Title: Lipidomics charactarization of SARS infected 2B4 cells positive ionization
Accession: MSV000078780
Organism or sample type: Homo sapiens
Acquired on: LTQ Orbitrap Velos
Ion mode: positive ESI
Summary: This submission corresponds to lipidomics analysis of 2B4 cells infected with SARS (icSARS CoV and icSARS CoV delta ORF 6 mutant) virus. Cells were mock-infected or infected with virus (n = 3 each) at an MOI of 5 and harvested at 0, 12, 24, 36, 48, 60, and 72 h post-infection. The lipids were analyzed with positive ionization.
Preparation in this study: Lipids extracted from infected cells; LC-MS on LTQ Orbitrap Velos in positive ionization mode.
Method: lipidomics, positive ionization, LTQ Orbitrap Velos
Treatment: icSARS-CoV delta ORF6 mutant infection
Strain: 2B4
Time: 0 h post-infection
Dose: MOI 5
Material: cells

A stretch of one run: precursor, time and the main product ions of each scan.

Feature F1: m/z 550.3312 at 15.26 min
strong (>30%): 507.241 533.334
medium (5-30%): 265.125 491.253 506.242 532.309

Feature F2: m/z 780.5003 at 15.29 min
strong (>30%): 720.489 763.495
medium (5-30%): 235.039 279.050 291.170 335.215
weak (<5%): 191.021 247.133 317.195 323.096 367.109 637.351 719.482 762.660

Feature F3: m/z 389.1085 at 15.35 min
strong (>30%): 351.203 353.201
medium (5-30%): 120.007 127.003 133.062 187.110 188.867 226.097 265.826 298.309 311.828 315.227 332.067 333.121 352.206 361.169

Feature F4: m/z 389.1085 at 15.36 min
strong (>30%): 333.130 353.194 371.207
medium (5-30%): 287.169 297.010 305.226 315.196 317.225 319.109 329.258 331.154 332.204 342.167 343.285 345.184 351.197 352.214 354.240 361.152 370.254 372.180 380.439

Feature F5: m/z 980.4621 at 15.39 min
strong (>30%): 493.245 777.440 795.411 980.477
medium (5-30%): 227.111 511.253 962.562 963.586
weak (<5%): 569.415 737.406 739.455 927.451 936.545 945.485

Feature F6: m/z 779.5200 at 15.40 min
strong (>30%): 719.464 762.499
medium (5-30%): 235.041 291.167 335.205 716.526 763.493
weak (<5%): 279.072 720.140

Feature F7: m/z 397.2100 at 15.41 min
strong (>30%): 119.055 263.111 271.132 297.117 379.225
medium (5-30%): 133.016 247.095 341.156 351.184 361.223 367.193 369.284
weak (<5%): 199.141 327.150

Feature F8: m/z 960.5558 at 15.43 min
strong (>30%): 282.995 291.164 943.491
medium (5-30%): 235.049 239.040 247.131 273.188 279.079 289.252 299.118 317.258 327.022 335.203 343.200 371.146 503.221 817.433
weak (<5%): 387.219 415.130 423.340 459.205 925.549

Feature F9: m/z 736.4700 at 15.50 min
strong (>30%): 719.497
medium (5-30%): 235.055 279.096 291.187 335.223 593.305 676.490
weak (<5%): 247.167 323.099 720.249

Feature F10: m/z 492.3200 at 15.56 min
strong (>30%): 492.324
medium (5-30%): 184.072 363.284 364.287 386.305 421.324 422.325 455.346 456.283 456.348
weak (<5%): 144.943 174.034 175.916 185.929 237.994 270.280 313.837 323.093 373.248 385.299 386.248 437.844

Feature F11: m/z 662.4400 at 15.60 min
strong (>30%): 551.354 617.443
medium (5-30%): 205.043 291.220 335.244 491.279 550.353 618.461 644.531 645.454
weak (<5%): 177.081 235.136 247.178 419.322 420.222 421.287 529.415 573.427

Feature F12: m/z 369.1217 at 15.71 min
strong (>30%): 299.107 313.124 351.210
medium (5-30%): 119.020 167.086 297.149 298.068 327.126 331.171 332.259 333.233 340.159 341.171 350.281 352.207
weak (<5%): 133.086 285.135 287.268 295.084 312.314 323.189 337.273

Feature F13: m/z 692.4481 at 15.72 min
strong (>30%): 675.432
medium (5-30%): 235.043 279.058 291.186 335.208 549.265 632.447
weak (<5%): 247.144 674.783 676.226

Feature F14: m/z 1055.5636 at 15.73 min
strong (>30%): 413.249 502.278 554.263
medium (5-30%): 361.234

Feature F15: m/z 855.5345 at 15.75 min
strong (>30%): 484.355 528.397 572.408 616.434 704.492 764.519
medium (5-30%): 296.180 340.189 384.227 428.268 440.323 471.306 472.299 515.338 559.359 660.460 676.437 707.422 720.506 721.455 748.520 838.527

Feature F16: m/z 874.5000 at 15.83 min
strong (>30%): 151.014 153.011 247.203
medium (5-30%): 121.064 133.085 147.079 165.089 291.229
weak (<5%): 104.993 109.022 149.094 152.018 153.047 155.865 197.038 203.765 262.138 307.680 331.284 452.333 515.254 753.287

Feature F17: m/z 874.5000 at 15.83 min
strong (>30%): 285.044 291.193 857.514
medium (5-30%): 197.023 235.087 241.039 247.156 255.181 283.079 284.132 289.337 292.206 299.127 317.232 329.155 335.235 373.130 417.178 461.242 689.658 731.479 856.480

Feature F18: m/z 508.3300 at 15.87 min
strong (>30%): 184.049 490.354
medium (5-30%): 491.335
weak (<5%): 421.288

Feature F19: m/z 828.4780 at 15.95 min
strong (>30%): 283.033 291.160 335.194 811.436
medium (5-30%): 194.952 235.082 238.999 247.184 255.102 273.169 279.093 289.197 299.124 317.190 327.063 371.133 415.106 459.273 503.210 629.551 685.300
weak (<5%): 343.211

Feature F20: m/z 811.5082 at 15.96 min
strong (>30%): 296.150 484.343 528.385 572.401 660.470 720.487
medium (5-30%): 310.162 340.190 384.224 427.300 428.250 440.297 471.299 515.350 616.444 632.434 663.383 676.464 677.409 691.360 704.498 794.494

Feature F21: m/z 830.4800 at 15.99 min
strong (>30%): 285.020 291.174 335.228 812.480 813.487
medium (5-30%): 196.975 235.093 240.990 247.137 255.156 273.164 279.102 283.022 284.046 292.160 299.139 317.237 327.038 329.051 336.202 686.435 687.313

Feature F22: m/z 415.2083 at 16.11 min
strong (>30%): 119.065
medium (5-30%): 126.998 132.995 277.079 295.064 398.271
weak (<5%): 91.044 247.052 279.111 369.280 397.215

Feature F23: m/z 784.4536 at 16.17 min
strong (>30%): 283.034 291.178 335.229 767.448
medium (5-30%): 194.970 235.078 238.979 247.162 255.090 273.161 279.122 289.203 299.143 317.218 327.041 371.089 415.132 459.141 641.289
weak (<5%): 209.050 343.172 379.257

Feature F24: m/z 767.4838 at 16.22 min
strong (>30%): 296.175 340.231 440.350 471.357 484.382 528.407 616.481 676.494
medium (5-30%): 310.193 384.259 427.315 472.334 515.397 559.417 572.447 588.416 619.400 632.492 633.416 660.517 704.481 750.528

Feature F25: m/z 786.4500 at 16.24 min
strong (>30%): 285.018 291.163 335.188 768.480 769.424
medium (5-30%): 183.984 196.987 235.057 240.965 247.115 255.086 279.126 283.093 284.026 292.147 299.138 317.214 329.060 336.197 373.090 417.111 643.265

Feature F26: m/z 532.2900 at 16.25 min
strong (>30%): 390.251 391.263
medium (5-30%): 389.270 486.347
weak (<5%): 360.179 487.326

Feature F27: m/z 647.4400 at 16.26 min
strong (>30%): 587.382 630.411 631.392
medium (5-30%): 235.041 291.168 335.209 505.240
weak (<5%): 279.043 629.598

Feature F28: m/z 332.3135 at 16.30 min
strong (>30%): 122.063
medium (5-30%): 284.284 314.291
weak (<5%): 74.095

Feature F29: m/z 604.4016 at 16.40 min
strong (>30%): 588.407
medium (5-30%): 209.061 235.058 236.060 279.070 291.192 292.183 335.196 336.214 461.208 462.216 587.426
weak (<5%): 165.027 191.039 247.153 280.087

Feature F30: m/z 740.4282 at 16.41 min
strong (>30%): 283.036 291.202 335.215 597.272 723.407
medium (5-30%): 150.950 194.977 209.055 235.072 238.990 247.146 255.117 273.179 279.095 299.157 317.218 327.059 371.071 415.107
weak (<5%): 253.051 379.257 722.603

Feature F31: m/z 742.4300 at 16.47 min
strong (>30%): 285.052 291.198 335.218 599.291 725.447
medium (5-30%): 152.949 196.996 235.094 241.005 247.172 255.125 279.133 283.076 284.049 292.192 317.227 329.096 336.220 373.200 417.161 598.338 724.438

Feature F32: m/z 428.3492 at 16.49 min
strong (>30%): 298.998 354.986 382.214 397.265 410.230 411.199
medium (5-30%): 243.090 271.081 285.058 309.264 318.890 340.998 353.299 372.159 381.188 383.259 392.251 393.280
weak (<5%): 279.081 359.138 365.271 368.249

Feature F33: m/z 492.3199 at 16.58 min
strong (>30%): 475.280
medium (5-30%): 421.262 422.275 432.274 436.208 474.288 483.905

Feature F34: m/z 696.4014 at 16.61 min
strong (>30%): 283.027 291.177 335.207 553.210 679.384
medium (5-30%): 150.916 165.013 194.976 209.032 235.091 238.970 247.116 253.054 255.103 279.097 317.178 327.042 371.106 678.435
weak (<5%): 273.186 297.068 379.208

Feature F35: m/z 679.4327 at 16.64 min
strong (>30%): 296.147 440.336 528.399 531.324 662.471
medium (5-30%): 239.104 252.124 283.152 340.203 384.219 396.251 427.321 441.408 471.333 484.362 515.378 572.421 588.426 603.432 616.422 619.501 661.407

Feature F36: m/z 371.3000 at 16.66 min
strong (>30%): 227.115 228.128 354.257
medium (5-30%): 315.159 353.339
weak (<5%): 355.091

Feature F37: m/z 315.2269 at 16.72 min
strong (>30%): 117.032 133.054 165.047 187.090 209.071 245.113 259.107 297.175 298.199 315.227
medium (5-30%): 89.083 121.036 177.071 193.046 221.175 227.109 233.193 253.154 269.149 271.255 279.172 287.172

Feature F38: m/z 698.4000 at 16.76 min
strong (>30%): 285.044 291.193 555.245 681.394
medium (5-30%): 150.941 152.955 165.141 196.983 209.061 235.155 241.009 247.162 255.120 283.084 292.132 317.199 329.073 335.227 373.122 554.278
weak (<5%): 279.127 379.218

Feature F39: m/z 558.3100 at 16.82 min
strong (>30%): 417.261
medium (5-30%): 415.292 416.292 541.422
weak (<5%): 417.905 540.355

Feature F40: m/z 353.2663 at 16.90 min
strong (>30%): 227.089 297.129 335.222
medium (5-30%): 133.022 291.205 307.165 309.209 315.206 317.228 325.206 336.260
weak (<5%): 165.161 203.049 279.147 283.111 293.243 295.151

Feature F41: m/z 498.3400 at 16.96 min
strong (>30%): 184.072 185.076 186.076
medium (5-30%): 104.106 415.315 416.316 442.216
weak (<5%): 124.999 239.125

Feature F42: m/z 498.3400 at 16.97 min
strong (>30%): 184.022 185.005 479.331 480.322
medium (5-30%): 186.004 441.216 442.200
weak (<5%): 478.335

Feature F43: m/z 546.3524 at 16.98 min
strong (>30%): 184.028 528.396 529.353
weak (<5%): 530.007

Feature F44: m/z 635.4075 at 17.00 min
strong (>30%): 471.346 484.374 617.454 618.422
medium (5-30%): 239.100 252.142 296.156 310.186 340.201 383.292 396.276 427.311 440.360 441.326 487.272 528.416 535.343 544.409 559.349 565.370 572.383 575.385

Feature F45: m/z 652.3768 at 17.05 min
strong (>30%): 150.920 283.009 291.159 335.191 509.180 635.309
medium (5-30%): 165.004 183.994 194.957 209.024 235.043 238.960 247.134 253.017 259.101 279.099 297.090 317.190 327.039 371.084
weak (<5%): 211.046 423.237

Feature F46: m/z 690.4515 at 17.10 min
strong (>30%): 587.441 617.332 672.405 673.450
medium (5-30%): 184.050 305.204 331.245 447.272 505.458 549.558 556.442 561.345 592.578 599.360 630.536 634.407 644.342 646.148 647.152 654.411 655.382 660.485

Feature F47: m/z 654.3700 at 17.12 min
strong (>30%): 152.967 285.060 291.211 335.229 510.238 511.234 518.329 636.418 637.372
medium (5-30%): 150.960 209.065 233.131 247.170 259.138 283.073 284.078 292.216 329.097 336.240 509.250 597.368 598.367

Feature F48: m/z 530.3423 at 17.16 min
strong (>30%): 389.290 513.337
medium (5-30%): 388.322 457.214 485.365 512.477
weak (<5%): 379.262 387.320 441.326

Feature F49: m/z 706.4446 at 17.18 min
strong (>30%): 689.465
medium (5-30%): 184.014 235.052 291.190 305.214 615.320 633.352 637.420 655.378 671.423 688.612
weak (<5%): 279.045 349.238 549.292 599.315

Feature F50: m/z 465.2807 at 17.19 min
strong (>30%): 437.255
medium (5-30%): 237.097 353.189 391.252 409.201 419.285 447.244
weak (<5%): 193.052 255.071 363.179

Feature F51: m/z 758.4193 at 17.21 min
strong (>30%): 493.244 741.401
medium (5-30%): 184.022 573.317 740.567
weak (<5%): 289.129 529.456 711.438

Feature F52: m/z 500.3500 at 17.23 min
strong (>30%): 271.114 357.149 397.262 483.315
medium (5-30%): 291.178 333.228 335.198 359.209 360.179 377.255 421.258 482.340
weak (<5%): 219.052

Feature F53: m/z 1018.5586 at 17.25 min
strong (>30%): 493.240 549.287 777.396 833.454
medium (5-30%): 265.129 1001.537
weak (<5%): 793.442 1000.758

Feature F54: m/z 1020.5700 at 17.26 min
strong (>30%): 550.320 778.455 779.450 835.500 1003.557
medium (5-30%): 265.230 266.138 493.279 494.264 495.372 549.470 551.415 777.552 795.600 833.467 834.569 1002.497
weak (<5%): 985.438

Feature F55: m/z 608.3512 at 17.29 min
strong (>30%): 465.158 591.311
medium (5-30%): 150.925 165.022 194.988 209.053 238.976 253.062 283.034 291.179 327.024 335.205 552.325
weak (<5%): 235.066 590.308

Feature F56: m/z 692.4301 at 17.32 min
strong (>30%): 619.282 674.396 675.429
medium (5-30%): 183.977 235.044 291.226 335.199 545.383 557.297 563.249 581.348 601.423 632.509 657.396
weak (<5%): 279.039 507.332 549.385 575.428 586.376 620.025 631.515 662.491

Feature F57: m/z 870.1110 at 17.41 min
strong (>30%): 496.074
medium (5-30%): 339.971 514.068 852.742 853.347

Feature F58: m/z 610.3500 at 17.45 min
strong (>30%): 153.011
medium (5-30%): 121.064 147.079 151.014 152.018 165.090 197.037 209.116 247.204 291.230
weak (<5%): 109.022 133.085 153.046 248.207 285.089 292.233

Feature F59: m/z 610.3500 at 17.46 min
strong (>30%): 467.168 593.317
medium (5-30%): 150.948 152.945 165.027 209.038 253.084 283.029 284.057 285.031 291.176 292.178 329.069 335.199 355.019 465.171 466.205 592.314
weak (<5%): 196.981 235.065 240.997 247.135

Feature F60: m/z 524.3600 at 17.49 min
strong (>30%): 184.085 505.376
medium (5-30%): 185.042 506.290
